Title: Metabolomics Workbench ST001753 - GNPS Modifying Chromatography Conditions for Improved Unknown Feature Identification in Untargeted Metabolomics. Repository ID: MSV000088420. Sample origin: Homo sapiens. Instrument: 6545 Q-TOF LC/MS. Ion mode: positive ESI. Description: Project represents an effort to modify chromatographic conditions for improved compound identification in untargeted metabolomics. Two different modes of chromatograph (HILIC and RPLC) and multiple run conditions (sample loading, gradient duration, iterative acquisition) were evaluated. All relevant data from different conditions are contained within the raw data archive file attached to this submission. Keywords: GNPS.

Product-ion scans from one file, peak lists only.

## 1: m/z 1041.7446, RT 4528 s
mz,intensity
104.1066,20
105.1090,2
384.1827,3
446.2739,6
463.2280,3
504.3394,100
504.5742,4
505.3430,63
506.3446,6
520.3151,3
532.3362,18
533.3377,4
560.1966,6
573.3669,3
730.3702,2
906.4100,3
941.8685,6
986.2816,2
1040.0037,6

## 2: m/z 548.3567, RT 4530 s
mz,intensity
67.0539,3
86.0952,8
93.0690,3
97.0637,2
104.1072,20
124.9989,4
147.0815,2
148.1139,44
171.1000,2
184.0728,100
185.0740,9
187.1389,2
222.1037,3
284.1069,4
293.1797,4
370.2940,3
385.2625,2
399.1850,3
407.3110,8
481.0889,2
484.3429,3
489.2368,6
489.2756,16
504.3484,5
505.2332,3
513.2864,2
530.3589,3
548.3613,32

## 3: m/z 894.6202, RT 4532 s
mz,intensity
104.1065,24
309.1745,6
323.1884,8
407.7146,4
418.2802,3
445.2670,13
461.3142,5
486.2555,9
500.3118,3
502.3234,18
503.3199,4
504.3412,100
504.5148,5
505.0277,3
505.3413,8
571.2649,9
598.2686,4
640.3228,2
654.3409,4
676.4036,5
699.3248,3
719.3377,6
725.5627,6
734.3934,4
773.9580,10
804.2623,7
810.4940,10
872.0731,2

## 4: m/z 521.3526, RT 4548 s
mz,intensity
60.0818,3
86.0965,5
104.1070,67
184.0725,100
185.0748,7
258.1093,4
504.3436,9

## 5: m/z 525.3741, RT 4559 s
mz,intensity
86.0960,5
104.1062,15
124.9997,3
184.0718,100
185.0759,31
186.0748,6
385.2708,3
489.3534,2
507.3671,3
525.3687,20

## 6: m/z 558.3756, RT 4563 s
mz,intensity
46.0662,2
74.0954,2
80.9787,2
86.0979,4
104.1067,24
106.1110,2
133.0848,2
146.9807,10
156.9786,1
163.1087,2
184.0756,3
200.0539,2
256.1648,2
293.9172,2
305.1678,4
305.8948,2
318.2174,2
336.2252,3
353.3057,3
404.1443,2
417.3277,3
499.2788,24
518.2529,1
523.3517,2
535.1646,1
540.3793,2
541.3745,2
558.3818,100

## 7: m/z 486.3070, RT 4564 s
mz,intensity
57.0693,3
85.1013,2
95.0846,4
145.9959,5
176.9916,16
195.0016,4
348.2579,4
404.3587,2
414.3452,4
415.3586,2
425.2413,5
432.3518,4
443.2510,100
444.2556,8

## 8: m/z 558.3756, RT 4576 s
mz,intensity
74.0960,3
86.0950,6
100.1109,14
104.1069,97
146.9811,3
152.1494,2
184.0717,4
279.0932,2
319.2240,2
336.2202,4
353.3185,2
459.9747,2
499.2795,46
500.2833,6
541.3865,4
558.3792,100

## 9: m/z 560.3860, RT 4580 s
mz,intensity
86.0954,10
100.1106,3
101.1140,6
104.1068,80
105.1106,10
146.9792,3
184.0699,4
246.0260,3
263.1211,3
269.8933,3
279.1543,2
284.9027,2
302.2133,2
308.0240,2
318.1995,3
321.2370,4
335.2178,3
337.2287,6
377.3044,3
488.2539,2
499.3737,3
500.2744,9
501.2875,57
522.3409,2
529.3481,5
542.3837,4
543.3995,8
560.3942,100

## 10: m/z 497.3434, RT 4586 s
mz,intensity
57.0703,3
86.0950,7
104.1063,99
105.1102,37
109.0998,3
119.0840,5
138.1320,3
163.0148,4
163.1467,2
171.1188,4
184.0720,100
185.0761,18
185.1176,4
220.2094,3
245.2233,4
258.1046,5
349.2940,3
395.1643,3
415.3436,5
452.2823,5
461.3708,3
479.3270,15
480.3284,2
497.3398,74

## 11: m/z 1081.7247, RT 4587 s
mz,intensity
104.1061,14
184.0666,3
487.2788,4
499.2757,2
506.3673,1
524.3739,4
531.3658,3
546.3509,73
547.3557,32
548.3577,4
558.3522,15
570.3551,2
609.4540,2
813.0158,2
1069.7136,4
1081.7118,100

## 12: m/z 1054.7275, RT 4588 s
mz,intensity
86.0950,4
104.1065,14
184.0711,5
487.2774,5
488.2788,3
516.3453,1
522.3917,1
524.3727,11
525.3720,7
526.3783,1
530.3597,13
531.3604,7
546.3518,56
547.3550,14
548.3542,2
1013.5840,1
1038.7396,2
1039.7023,3
1054.7228,100
